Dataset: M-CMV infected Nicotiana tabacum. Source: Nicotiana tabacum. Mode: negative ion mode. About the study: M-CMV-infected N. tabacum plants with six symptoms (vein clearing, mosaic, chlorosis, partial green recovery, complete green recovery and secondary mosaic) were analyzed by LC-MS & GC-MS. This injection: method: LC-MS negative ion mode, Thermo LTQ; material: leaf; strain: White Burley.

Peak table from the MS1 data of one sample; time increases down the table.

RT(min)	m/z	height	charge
4.32	502.9	7.6e2	-
4.32	324.3	1.7e3	-
4.32	725.4	1.2e3	-
4.32	521.4	7.8e2	-
4.32	440.9	7.6e2	-
4.32	344.2	7.0e2	-
4.33	144.2	3.0e3	-
4.33	487.4	1.1e3	-
4.33	267.1	1.0e3	-
4.33	537.2	8.0e2	-
4.33	733.3	7.4e2	-
4.33	693.6	7.1e2	-
4.33	709.1	7.1e2	-
4.34	373.3	2.9e3	-
4.34	643.4	2.0e3	1
4.34	559.4	1.4e3	1
4.34	326.4	1.4e3	-
4.34	418.4	9.2e2	-
4.34	314.3	9.1e2	-
4.34	470.3	9.1e2	-
4.34	404.9	7.9e2	-
4.34	619.5	7.6e2	-
4.35	383.1	4.9e3	1
4.35	472.0	1.6e3	-
4.35	334.7	1.4e3	-
4.35	660.3	1.3e3	-
4.35	419.1	1.2e3	-
4.35	802.7	1.2e3	-
4.35	449.3	1.1e3	-
4.35	339.2	9.8e2	-
4.35	338.3	8.7e2	-
4.35	652.5	8.0e2	-
4.35	571.1	7.7e2	-
4.35	568.8	7.6e2	-
4.35	364.4	7.3e2	-
4.35	661.9	7.3e2	-
4.36	254.5	3.5e3	-
4.36	257.1	2.2e3	-
4.36	471.2	1.9e3	-
4.36	629.3	1.0e3	-
4.36	731.2	8.1e2	-
4.36	577.4	8.0e2	-
4.36	378.6	7.8e2	-
4.36	477.0	7.6e2	-
4.36	620.4	7.5e2	-
4.36	435.4	2.0e3	-
4.36	273.0	1.5e3	-
4.36	236.2	1.4e3	-
4.36	445.4	1.0e3	-
4.36	491.1	7.5e2	-
4.37	577.2	9.2e2	1
4.37	377.2	8.5e2	-
4.37	441.4	8.3e2	-
4.37	354.2	7.5e2	-
4.37	347.1	7.3e2	-
4.38	160.3	4.0e3	-
4.38	715.1	3.7e3	1
4.38	835.3	2.7e3	1
4.38	312.7	1.2e3	-
4.38	415.3	1.1e3	-
4.38	264.9	9.8e2	-
4.38	761.5	9.3e2	1
4.38	407.2	8.7e2	-
4.38	361.2	7.9e2	-
4.39	349.3	3.2e3	-
4.39	371.3	2.8e3	-
4.39	399.3	1.7e3	-
4.39	819.5	1.0e3	-
4.39	429.2	9.9e2	-
4.39	423.4	8.8e2	-
4.39	456.7	8.5e2	-
4.39	388.2	7.5e2	-
4.39	664.9	7.1e2	-
4.40	579.3	1.3e3	1
4.40	411.2	1.0e3	-
4.40	581.1	7.5e2	-
4.40	431.3	7.1e2	-
4.40	426.4	1.4e3	-
4.40	683.4	1.3e3	-
4.40	96.0	1.2e3	-
4.40	412.3	1.2e3	-
4.40	540.7	9.8e2	1
4.40	436.2	9.2e2	-
4.40	724.7	8.8e2	-
4.40	907.8	7.1e2	-
4.41	659.3	7.1e3	-
4.41	413.1	5.2e3	1
4.41	434.9	4.4e3	-
4.41	365.1	4.1e3	1
4.41	681.5	4.0e3	1
4.41	367.2	2.1e3	-
4.41	392.2	1.7e3	-
4.41	658.1	1.6e3	-
4.41	409.3	1.5e3	-
4.41	448.8	1.2e3	-
4.41	391.2	1.2e3	-
4.41	725.6	1.2e3	-
4.41	704.5	1.0e3	-
4.41	394.5	9.3e2	-
4.42	671.5	1.4e3	-
4.42	410.5	9.3e2	-
4.42	602.9	7.7e2	-
4.42	733.2	7.0e2	-
4.43	825.4	5.4e3	1
4.43	401.3	4.6e3	-
4.43	847.4	2.3e3	1
4.43	930.3	1.3e3	-
4.43	425.3	1.1e3	-
4.44	265.0	1.1e3	-
4.44	402.9	1.0e3	-
4.44	723.2	9.0e2	1
4.44	869.3	8.6e2	1
4.44	278.6	8.5e2	-
4.44	424.6	7.2e2	-
4.44	715.2	3.5e3	-
4.44	237.1	2.3e3	-
4.44	569.0	2.1e3	-
4.45	277.2	1.6e3	-
4.45	232.1	1.4e3	-
4.45	390.1	1.2e3	-
4.45	454.4	9.7e2	-
4.45	110.1	8.2e2	-
4.45	713.5	7.7e2	-
4.45	501.6	7.6e2	-
4.46	465.4	2.5e3	1
4.46	178.2	1.7e3	-
4.46	419.1	1.2e3	1
4.46	388.9	9.7e2	-
4.46	624.6	8.3e2	-
4.46	705.2	8.0e2	-
4.46	458.5	7.6e2	-
4.46	438.0	7.6e2	-
4.46	476.5	7.5e2	-
4.46	217.0	7.2e2	-
4.47	362.2	2.8e3	1
4.47	375.2	1.8e3	-
4.47	437.1	1.6e3	-
4.47	541.2	1.0e3	-
4.47	617.8	9.3e2	-
4.47	369.2	7.8e2	-
4.47	499.2	7.5e2	-
4.47	446.2	7.5e2	-
4.47	706.6	7.3e2	-
4.48	725.3	1.0e3	-
4.48	726.6	9.4e2	-
4.48	518.4	7.6e2	-
4.48	475.3	7.3e2	-
4.48	395.2	3.1e3	1
4.48	376.2	1.1e3	-
4.48	721.4	7.6e2	-
4.48	398.6	7.2e2	-
4.48	246.2	7.2e2	-
4.48	531.0	7.2e2	-
4.49	307.2	2.4e3	1
4.49	447.1	1.7e3	-
4.49	96.2	1.1e3	-
4.49	337.2	9.5e2	-
4.49	507.4	9.2e2	-
4.49	262.2	8.2e2	-
4.49	493.3	7.2e2	-
4.49	314.3	7.2e2	-
4.50	305.1	1.8e3	-
4.50	519.4	1.7e3	-
4.50	573.4	1.4e3	-
4.50	306.4	1.0e3	-
4.50	248.1	1.0e3	-
4.50	286.4	9.4e2	-
4.50	685.1	8.9e2	-
4.50	498.3	8.5e2	-
4.50	804.2	7.8e2	-
4.50	582.5	7.4e2	-
4.50	819.3	7.2e2	-
4.51	144.2	2.8e3	-
4.51	435.3	2.1e3	1
4.51	801.5	1.5e3	1
4.51	372.5	1.3e3	-
4.51	368.6	9.6e2	-
4.51	574.4	8.8e2	-
4.51	501.2	8.1e2	-
4.51	791.4	7.3e2	-
4.51	380.9	7.3e2	-
4.51	642.2	7.0e2	-
4.52	469.3	1.5e3	-
4.52	370.9	1.3e3	-
4.52	478.5	1.1e3	-
4.52	570.4	1.0e3	-
4.52	713.3	9.5e2	-
4.52	455.2	8.5e2	-
4.52	403.2	8.5e2	-
4.52	344.6	8.0e2	-
4.52	378.8	7.9e2	-
4.52	500.3	7.6e2	-
4.52	481.5	7.5e2	-
4.52	629.5	7.5e2	-
4.52	428.9	7.2e2	-
4.52	465.2	2.8e3	1
4.52	160.3	2.6e3	-
4.52	409.3	2.5e3	-
4.52	621.3	1.4e3	-
4.52	723.2	1.1e3	-
